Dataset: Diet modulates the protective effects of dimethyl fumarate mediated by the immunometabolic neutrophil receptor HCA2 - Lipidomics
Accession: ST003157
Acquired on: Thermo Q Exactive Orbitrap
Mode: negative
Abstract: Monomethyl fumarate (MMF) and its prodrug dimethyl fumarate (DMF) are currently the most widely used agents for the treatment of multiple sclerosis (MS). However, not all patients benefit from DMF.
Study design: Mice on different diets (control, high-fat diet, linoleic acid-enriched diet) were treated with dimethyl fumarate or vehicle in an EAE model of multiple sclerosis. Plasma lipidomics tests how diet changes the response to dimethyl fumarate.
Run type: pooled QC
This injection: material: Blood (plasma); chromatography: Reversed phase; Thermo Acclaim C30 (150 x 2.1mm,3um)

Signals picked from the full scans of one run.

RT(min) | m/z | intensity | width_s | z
4.02 | 2342.401 | 3.3e5 | 9 | 1
4.02 | 1955.020 | 3.3e5 | 9 | 1
4.02 | 558.332 | 3.2e5 | 12 | 1
4.02 | 361.163 | 3.2e5 | 16 | 1
4.02 | 2276.424 | 3.0e5 | 9 | -
4.02 | 1217.671 | 2.7e5 | 12 | 1
4.02 | 612.389 | 2.6e5 | 12 | 1
4.02 | 1081.697 | 2.4e5 | 10 | 1
4.02 | 2139.452 | 2.3e5 | 9 | -
4.02 | 1309.701 | 2.2e5 | 9 | 1
4.02 | 1108.715 | 2.2e5 | 9 | 1
4.02 | 626.320 | 2.0e5 | 12 | 1
4.02 | 2410.386 | 2.0e5 | 9 | 1
4.02 | 1285.657 | 1.8e5 | 12 | 1
4.02 | 1203.740 | 1.8e5 | 9 | 1
4.02 | 1312.674 | 1.8e5 | 12 | 1
4.02 | 2023.007 | 1.7e5 | 15 | -
4.02 | 1458.709 | 1.7e5 | 9 | -
4.02 | 585.351 | 1.7e5 | 12 | 1
4.02 | 1244.685 | 1.6e5 | 12 | 1
4.02 | 293.176 | 1.6e5 | 22 | 1
4.02 | 1380.658 | 1.6e5 | 11 | 1
4.02 | 650.365 | 1.6e5 | 12 | 1
4.02 | 1289.667 | 1.6e5 | 10 | -
4.02 | 1135.751 | 1.5e5 | 7 | -
4.02 | 786.340 | 1.4e5 | 12 | 1
4.02 | 1271.725 | 1.4e5 | 12 | 1
4.02 | 1173.728 | 1.4e5 | 8 | 1
4.02 | 694.308 | 1.3e5 | 20 | 1
4.02 | 1243.671 | 1.3e5 | 9 | -
4.02 | 1221.679 | 1.2e5 | 10 | -
4.02 | 1809.015 | 1.2e5 | 9 | -
4.02 | 509.288 | 1.2e5 | 10 | -
4.02 | 1377.689 | 1.1e5 | 12 | 1
4.02 | 816.538 | 1.0e5 | 10 | -
4.02 | 1407.700 | 9.7e4 | 12 | 1
4.02 | 1003.334 | 9.2e4 | 15 | -
4.02 | 1448.646 | 9.1e4 | 12 | 1
4.02 | 720.312 | 9.1e4 | 12 | -
4.02 | 1391.717 | 8.5e4 | 9 | -
4.02 | 902.282 | 7.9e4 | 14 | -
4.02 | 788.297 | 7.7e4 | 10 | -
4.02 | 789.316 | 7.2e4 | 22 | -
4.02 | 935.347 | 7.0e4 | 12 | -
4.02 | 884.526 | 6.6e4 | 14 | -
4.02 | 1425.644 | 5.9e4 | 15 | -
4.02 | 1038.258 | 5.6e4 | 20 | -
4.02 | 1025.317 | 5.1e4 | 22 | 1
4.02 | 832.281 | 5.0e4 | 12 | -
4.02 | 367.264 | 3.8e4 | 14 | -
4.02 | 340.203 | 3.6e4 | 22 | -
4.06 | 1499.649 | 2.3e5 | 15 | 1
4.06 | 1117.741 | 1.9e5 | 10 | -
4.06 | 1071.661 | 1.8e5 | 12 | -
4.06 | 1176.699 | 1.6e5 | 11 | 1
4.06 | 1207.637 | 1.5e5 | 14 | 1
4.06 | 1353.646 | 1.5e5 | 15 | 1
4.06 | 1567.640 | 1.4e5 | 14 | 1
4.06 | 1339.710 | 1.3e5 | 14 | 1
4.06 | 834.295 | 1.1e5 | 14 | -
4.06 | 1421.634 | 1.1e5 | 12 | 1
4.06 | 1635.623 | 1.1e5 | 12 | -
4.06 | 748.362 | 1.0e5 | 12 | -
4.06 | 867.359 | 1.0e5 | 12 | 1
4.06 | 854.328 | 1.0e5 | 14 | -
4.06 | 653.339 | 9.2e4 | 15 | -
4.06 | 1445.676 | 9.0e4 | 12 | 1
4.06 | 680.376 | 9.0e4 | 16 | -
4.06 | 721.327 | 8.7e4 | 14 | -
4.06 | 303.232 | 8.5e4 | 10 | -
4.06 | 662.365 | 8.4e4 | 14 | -
4.06 | 884.339 | 8.3e4 | 22 | -
4.06 | 1513.665 | 8.2e4 | 10 | 1
4.06 | 1543.675 | 7.9e4 | 12 | -
4.06 | 1489.619 | 7.4e4 | 14 | -
4.06 | 309.279 | 7.3e4 | 12 | -
4.06 | 849.259 | 6.7e4 | 15 | -
4.06 | 1581.650 | 5.6e4 | 16 | -
4.06 | 414.338 | 4.7e4 | 24 | -
4.06 | 1343.611 | 4.6e4 | 17 | -
4.06 | 845.264 | 4.4e4 | 14 | -
4.06 | 1703.611 | 4.3e4 | 16 | -
4.10 | 976.287 | 3.2e5 | 11 | 1
4.10 | 398.233 | 2.7e5 | 8 | -
4.10 | 548.297 | 2.1e5 | 14 | -
4.10 | 1139.648 | 1.6e5 | 12 | -
4.10 | 616.284 | 1.3e5 | 7 | -
4.10 | 762.296 | 1.1e5 | 22 | -
4.10 | 830.284 | 9.5e4 | 22 | -
4.10 | 857.303 | 5.8e4 | 22 | -
4.10 | 1020.316 | 5.8e4 | 7 | -
4.14 | 1044.275 | 1.6e5 | 23 | -
4.14 | 898.272 | 7.0e4 | 25 | 1
4.14 | 684.273 | 6.6e4 | 8 | -
4.14 | 713.130 | 5.8e4 | 6 | -
4.14 | 1034.248 | 4.9e4 | 8 | -
4.14 | 993.274 | 4.6e4 | 6 | 1
4.14 | 347.220 | 4.5e4 | 6 | -
4.14 | 940.238 | 3.3e4 | 5 | -
4.14 | 1008.224 | 3.2e4 | 5 | -
4.14 | 730.354 | 3.1e4 | 6 | -
4.14 | 764.294 | 3.0e4 | 6 | -
4.14 | 473.283 | 2.9e4 | 8 | -
4.16 | 1112.264 | 1.1e5 | 8 | 1
4.16 | 1180.251 | 6.3e4 | 8 | -
4.16 | 752.261 | 5.4e4 | 17 | -
4.16 | 638.405 | 4.3e4 | 5 | -
4.16 | 1248.238 | 4.1e4 | 8 | -
4.16 | 379.158 | 3.0e4 | 11 | -
4.16 | 1061.262 | 2.9e4 | 8 | -
4.16 | 888.234 | 2.7e4 | 8 | -
4.18 | 279.233 | 3.1e4 | 9 | -
4.18 | 1194.267 | 3.1e4 | 9 | -
4.20 | 825.111 | 7.6e4 | 8 | 1
4.23 | 441.205 | 1.1e5 | 7 | 1
4.25 | 754.079 | 5.3e4 | 5 | 1
4.25 | 744.052 | 3.8e4 | 6 | 1
4.28 | 396.220 | 3.2e5 | 8 | 1
4.28 | 583.260 | 1.2e5 | 9 | 1
4.28 | 605.242 | 4.6e4 | 9 | 1
4.28 | 589.451 | 2.7e4 | 12 | 1
4.36 | 724.488 | 3.5e4 | 10 | 1
4.38 | 522.360 | 2.7e5 | 9 | 1
4.38 | 494.365 | 1.1e5 | 9 | 1
4.38 | 481.302 | 8.9e4 | 8 | 1
4.38 | 650.370 | 6.1e4 | 9 | 1
4.41 | 464.317 | 1.7e5 | 9 | 1
4.41 | 554.386 | 9.0e4 | 11 | 1
4.41 | 463.292 | 8.9e4 | 8 | 1
4.41 | 467.377 | 3.5e4 | 11 | 1
4.41 | 981.137 | 2.8e4 | 8 | 1
4.47 | 466.333 | 7.8e4 | 10 | 1
4.57 | 501.317 | 2.0e5 | 11 | 1
4.57 | 648.474 | 5.4e4 | 8 | 1
4.57 | 694.480 | 2.7e4 | 8 | 1
4.62 | 591.467 | 4.1e4 | 12 | 1
4.62 | 423.330 | 3.0e4 | 9 | 1
4.65 | 477.307 | 1.8e5 | 9 | 1
4.67 | 463.292 | 5.7e4 | 11 | 1
4.70 | 655.426 | 6.0e4 | 10 | 1
4.72 | 670.905 | 5.2e4 | 39 | -
4.72 | 323.222 | 4.0e4 | 9 | 1
4.72 | 340.213 | 3.9e4 | 9 | 1
4.72 | 449.366 | 3.6e4 | 18 | 1
4.72 | 582.884 | 2.9e4 | 45 | -
4.72 | 527.186 | 2.8e4 | 9 | -
4.75 | 510.884 | 3.7e4 | 38 | -
4.75 | 564.939 | 3.1e4 | 50 | -
4.75 | 632.928 | 3.1e4 | 47 | -
4.75 | 514.896 | 2.7e4 | 51 | -
4.79 | 349.238 | 3.3e4 | 7 | -
4.79 | 281.250 | 3.1e4 | 10 | -
4.79 | 366.228 | 2.8e4 | 7 | 1
4.81 | 708.492 | 7.8e4 | 9 | 1
4.84 | 596.397 | 2.4e5 | 10 | 1
4.84 | 536.375 | 2.0e5 | 10 | 1
4.84 | 603.454 | 5.6e4 | 10 | 1
4.84 | 622.413 | 4.7e4 | 13 | 1
4.84 | 664.385 | 4.0e4 | 10 | 1
4.84 | 562.390 | 3.8e4 | 16 | 1
4.84 | 729.183 | 3.2e4 | 7 | 1
4.84 | 732.373 | 3.1e4 | 11 | 1
4.87 | 666.439 | 1.3e5 | 11 | 1
4.87 | 606.417 | 7.4e4 | 11 | 1
4.87 | 663.476 | 6.0e4 | 11 | 1
4.91 | 689.491 | 4.0e4 | 9 | -
4.91 | 958.574 | 3.4e4 | 7 | 1
5.00 | 1314.720 | 1.2e5 | 10 | 1
5.00 | 815.199 | 9.8e4 | 10 | -
5.00 | 958.205 | 6.8e4 | 9 | -
5.00 | 611.235 | 6.5e4 | 7 | -
5.00 | 1091.209 | 6.1e4 | 9 | -
5.00 | 987.622 | 6.0e4 | 7 | 1
5.00 | 615.295 | 5.9e4 | 9 | -
5.00 | 747.211 | 5.7e4 | 7 | -
5.00 | 968.265 | 5.6e4 | 10 | -
5.00 | 615.948 | 3.4e4 | 78 | -
5.00 | 547.308 | 3.2e4 | 10 | -
5.03 | 941.218 | 3.1e5 | 10 | 1
5.03 | 577.318 | 2.9e5 | 9 | 1
5.03 | 1021.586 | 2.6e5 | 7 | 1
5.03 | 1009.206 | 2.4e5 | 10 | 1
5.03 | 1089.575 | 2.4e5 | 7 | 1
5.03 | 1157.561 | 2.0e5 | 5 | 1
5.03 | 1077.193 | 2.0e5 | 10 | 1
5.03 | 1145.181 | 1.6e5 | 10 | 1
5.03 | 1225.548 | 1.5e5 | 7 | 1
5.03 | 795.215 | 1.2e5 | 7 | -
5.03 | 727.226 | 1.2e5 | 10 | 1
5.03 | 659.239 | 1.2e5 | 9 | -
5.03 | 887.247 | 1.1e5 | 9 | -
5.03 | 832.290 | 1.1e5 | 5 | -
5.03 | 663.251 | 1.0e5 | 9 | -
5.03 | 1361.524 | 9.7e4 | 5 | -
5.03 | 1023.222 | 9.1e4 | 10 | 1
5.03 | 955.233 | 8.8e4 | 10 | 1
5.03 | 931.190 | 8.5e4 | 10 | 1
5.03 | 931.618 | 8.4e4 | 7 | -
5.03 | 731.239 | 8.4e4 | 7 | -
5.03 | 1067.165 | 8.1e4 | 9 | -
5.03 | 819.259 | 8.0e4 | 9 | 1
5.03 | 999.178 | 7.9e4 | 10 | -
5.03 | 849.268 | 7.2e4 | 10 | -
5.03 | 591.251 | 7.2e4 | 9 | -
5.03 | 822.233 | 6.9e4 | 7 | -
5.03 | 985.246 | 6.8e4 | 9 | -
5.03 | 781.471 | 6.6e4 | 7 | -
5.03 | 867.213 | 6.4e4 | 9 | -
5.03 | 683.283 | 6.2e4 | 10 | -
5.03 | 311.202 | 5.9e4 | 10 | -
5.03 | 917.258 | 5.9e4 | 9 | -
5.03 | 900.278 | 5.8e4 | 9 | -
5.03 | 890.219 | 5.5e4 | 9 | -
5.03 | 1026.194 | 5.2e4 | 12 | -
5.03 | 1003.187 | 4.8e4 | 10 | -
5.03 | 797.213 | 4.6e4 | 7 | -
5.03 | 935.201 | 4.6e4 | 10 | -
5.03 | 536.291 | 4.0e4 | 7 | -
5.03 | 353.200 | 3.1e4 | 12 | -
5.05 | 595.263 | 1.4e5 | 10 | 1
5.05 | 491.320 | 1.4e5 | 10 | 1
5.05 | 1293.534 | 1.3e5 | 7 | -
5.05 | 459.328 | 1.0e5 | 12 | -
5.05 | 754.244 | 9.5e4 | 9 | -
5.05 | 863.202 | 9.3e4 | 10 | -
5.05 | 799.226 | 7.8e4 | 10 | -
5.05 | 751.272 | 7.8e4 | 10 | -
5.05 | 1213.168 | 7.8e4 | 9 | -
5.05 | 781.281 | 7.4e4 | 9 | -
5.05 | 686.258 | 6.9e4 | 9 | -
5.05 | 618.270 | 6.5e4 | 9 | -
5.05 | 593.479 | 5.9e4 | 15 | -
5.05 | 713.294 | 5.1e4 | 9 | -
5.05 | 605.890 | 4.2e4 | 24 | -
5.05 | 751.922 | 3.6e4 | 13 | -
5.05 | 297.153 | 3.6e4 | 10 | -
5.05 | 949.217 | 3.4e4 | 9 | -
5.05 | 865.199 | 3.4e4 | 9 | -
5.10 | 778.532 | 1.2e5 | 12 | 1
5.22 | 961.609 | 2.1e5 | 8 | 1
5.22 | 913.588 | 1.7e5 | 9 | 1
5.22 | 951.580 | 1.3e5 | 8 | 1
5.22 | 978.599 | 7.4e4 | 9 | 1
5.22 | 582.882 | 3.7e4 | 119 | -
5.25 | 509.331 | 3.0e4 | 9 | 1
5.27 | 508.358 | 8.8e4 | 11 | 1
5.29 | 467.322 | 1.7e5 | 8 | 1
5.29 | 722.507 | 3.8e4 | 12 | 1
5.31 | 573.455 | 3.2e4 | 32 | 1
5.33 | 547.310 | 4.8e4 | 8 | 1
5.33 | 676.504 | 4.4e4 | 10 | 1
5.38 | 492.348 | 4.9e4 | 10 | 1
5.38 | 522.395 | 3.7e4 | 12 | 1
5.38 | 582.417 | 3.2e4 | 12 | 1
5.43 | 509.332 | 4.0e4 | 8 | 1
5.50 | 494.364 | 6.2e4 | 8 | 1
5.50 | 501.397 | 3.0e4 | 18 | -
5.59 | 734.506 | 2.7e4 | 11 | 1
5.61 | 590.448 | 5.2e4 | 16 | 1
5.66 | 624.426 | 2.7e4 | 8 | -
5.68 | 673.395 | 1.4e5 | 12 | 1
5.68 | 741.382 | 4.8e4 | 9 | -
5.70 | 895.467 | 5.7e4 | 11 | -
5.70 | 809.370 | 5.6e4 | 9 | -
5.70 | 877.358 | 4.8e4 | 9 | -
5.70 | 700.913 | 4.4e4 | 19 | -
5.70 | 945.345 | 4.0e4 | 9 | -
5.70 | 589.903 | 3.3e4 | 49 | -
5.70 | 646.941 | 2.7e4 | 11 | -
5.72 | 762.536 | 2.5e5 | 9 | 1
5.72 | 827.480 | 7.4e4 | 11 | 1
5.72 | 963.453 | 6.6e4 | 9 | 1
5.72 | 452.924 | 6.3e4 | 209 | -
5.72 | 923.507 | 5.2e4 | 10 | 1
5.72 | 300.005 | 3.3e4 | 15 | -
5.72 | 830.525 | 3.2e4 | 9 | -
5.72 | 441.088 | 3.2e4 | 13 | -
5.72 | 874.866 | 3.0e4 | 15 | -
5.75 | 872.496 | 3.3e5 | 8 | 1
5.75 | 1076.458 | 2.0e5 | 8 | 1
5.75 | 821.498 | 1.7e5 | 8 | 1
5.75 | 1144.446 | 1.3e5 | 11 | 1
5.75 | 1212.435 | 1.1e5 | 8 | 1
5.75 | 759.492 | 8.1e4 | 11 | 1
5.75 | 1280.419 | 7.5e4 | 5 | 1
5.75 | 794.480 | 6.4e4 | 8 | 1
5.75 | 930.455 | 5.7e4 | 8 | -
5.75 | 1031.442 | 5.6e4 | 8 | -
5.75 | 1099.430 | 4.9e4 | 11 | -
5.75 | 998.442 | 4.9e4 | 9 | -
5.75 | 1158.461 | 4.6e4 | 8 | -
5.75 | 496.950 | 4.5e4 | 11 | -
5.75 | 1134.417 | 4.4e4 | 8 | -
5.75 | 848.535 | 3.1e4 | 9 | -
5.75 | 1025.459 | 2.8e4 | 8 | -
5.78 | 588.899 | 2.0e5 | 196 | -
5.78 | 520.911 | 1.7e5 | 161 | 1
5.78 | 634.447 | 1.1e5 | 12 | 1
5.78 | 724.875 | 9.3e4 | 157 | -
5.78 | 803.533 | 8.0e4 | 10 | -
5.78 | 860.851 | 4.2e4 | 88 | -
5.78 | 1066.430 | 4.2e4 | 8 | -
5.78 | 632.926 | 3.7e4 | 112 | -
5.78 | 650.870 | 3.7e4 | 34 | -
5.78 | 683.934 | 3.6e4 | 20 | -
5.78 | 1202.405 | 3.6e4 | 7 | -
5.78 | 564.938 | 3.5e4 | 58 | -
5.78 | 514.895 | 3.4e4 | 58 | -
5.78 | 342.000 | 3.1e4 | 12 | -
5.78 | 728.862 | 2.8e4 | 22 | -
5.80 | 694.468 | 2.5e5 | 11 | 1
5.80 | 578.871 | 5.6e4 | 186 | -
5.80 | 738.891 | 4.6e4 | 201 | -
5.80 | 673.412 | 4.3e4 | 4 | -
5.80 | 862.469 | 3.7e4 | 8 | -
5.80 | 362.168 | 3.3e4 | 13 | -
5.83 | 656.887 | 1.3e5 | 156 | 1
5.83 | 602.915 | 9.5e4 | 187 | -
5.83 | 534.927 | 7.1e4 | 209 | -
5.83 | 670.903 | 6.7e4 | 115 | -
5.83 | 351.253 | 4.3e4 | 7 | -
5.83 | 547.959 | 4.2e4 | 150 | -
5.83 | 368.243 | 2.8e4 | 9 | -
5.85 | 409.312 | 2.4e5 | 10 | 1
5.85 | 1342.752 | 1.7e5 | 7 | 1
5.85 | 717.522 | 1.2e5 | 11 | 1
5.85 | 650.442 | 5.3e4 | 13 | -
5.85 | 657.500 | 5.2e4 | 10 | -
5.85 | 646.859 | 5.0e4 | 123 | -
5.85 | 590.421 | 4.3e4 | 12 | -
5.85 | 1410.739 | 3.4e4 | 7 | 1
5.85 | 283.265 | 3.2e4 | 15 | -
5.85 | 827.167 | 3.2e4 | 7 | -
5.85 | 895.154 | 3.1e4 | 7 | -
5.95 | 624.427 | 1.2e5 | 11 | 1
5.95 | 564.405 | 1.0e5 | 13 | 1
5.97 | 720.485 | 3.4e4 | 12 | 1
6.04 | 1368.768 | 4.1e4 | 11 | 1
6.06 | 602.448 | 7.1e4 | 12 | 1
6.11 | 536.389 | 5.4e4 | 13 | 1
6.13 | 560.437 | 1.5e5 | 9 | 1
6.15 | 590.448 | 6.3e4 | 9 | 1
6.17 | 780.548 | 9.4e4 | 8 | 1
6.17 | 842.558 | 3.1e4 | 16 | 1
6.20 | 746.501 | 1.1e5 | 12 | 1
6.20 | 686.479 | 2.9e4 | 11 | 1
6.27 | 604.464 | 2.4e5 | 8 | 1
6.27 | 579.392 | 6.5e4 | 8 | 1
6.27 | 705.521 | 5.5e4 | 8 | 1
6.27 | 753.459 | 3.9e4 | 10 | 1
6.27 | 645.500 | 3.1e4 | 10 | 1
6.36 | 750.538 | 1.4e5 | 9 | 1
6.36 | 779.474 | 3.5e4 | 15 | 1
6.38 | 704.534 | 1.2e5 | 9 | 1
6.38 | 607.424 | 4.6e4 | 8 | 1
6.40 | 1534.851 | 4.9e4 | 8 | 1
6.42 | 1119.716 | 7.0e4 | 9 | 1
6.42 | 817.505 | 3.2e4 | 15 | -
6.45 | 1356.766 | 7.4e4 | 10 | 1
6.45 | 735.532 | 5.3e4 | 11 | 1
6.47 | 616.463 | 8.4e4 | 12 | 1
6.47 | 555.464 | 5.8e4 | 13 | 1
6.47 | 714.846 | 3.9e4 | 147 | -
6.49 | 829.490 | 6.8e4 | 9 | 1
6.49 | 854.500 | 5.7e4 | 9 | -
6.49 | 510.883 | 4.4e4 | 111 | -
6.49 | 806.878 | 3.6e4 | 129 | -
6.51 | 642.440 | 4.7e4 | 8 | 1
6.51 | 1388.793 | 4.2e4 | 8 | 1
6.51 | 778.416 | 2.9e4 | 8 | 1
6.51 | 846.403 | 2.8e4 | 8 | 1
6.53 | 792.863 | 6.4e4 | 110 | -
6.53 | 925.525 | 3.0e4 | 12 | 1
6.58 | 857.519 | 3.1e4 | 15 | 1
6.60 | 872.547 | 3.5e4 | 14 | 1
6.63 | 805.489 | 4.1e4 | 11 | 1
6.63 | 638.442 | 2.9e4 | 12 | 1
6.65 | 688.539 | 4.0e4 | 8 | 1
6.65 | 793.505 | 3.6e4 | 11 | 1
6.67 | 761.547 | 7.7e4 | 11 | 1
6.67 | 701.525 | 3.2e4 | 11 | 1
6.69 | 618.479 | 2.5e5 | 9 | 1
6.74 | 1305.756 | 5.9e4 | 11 | 1
6.74 | 782.834 | 3.0e4 | 87 | -
6.81 | 830.500 | 1.1e5 | 11 | 1
6.83 | 922.563 | 4.1e4 | 11 | -
6.85 | 616.462 | 5.1e4 | 11 | 1
6.85 | 769.504 | 3.1e4 | 12 | -
6.85 | 772.515 | 3.1e4 | 23 | 1
6.87 | 621.438 | 1.2e5 | 10 | 1
6.89 | 991.485 | 1.4e5 | 13 | 1
6.92 | 787.523 | 2.7e5 | 12 | 1
6.92 | 923.498 | 1.7e5 | 13 | 1
6.92 | 1059.473 | 1.4e5 | 12 | 1
6.92 | 1127.459 | 9.3e4 | 13 | 1
6.92 | 686.522 | 5.4e4 | 8 | 1
6.92 | 890.519 | 5.0e4 | 12 | -
6.92 | 1331.422 | 4.8e4 | 10 | 1
6.92 | 1049.445 | 2.7e4 | 8 | -
6.94 | 1195.447 | 8.7e4 | 10 | 1
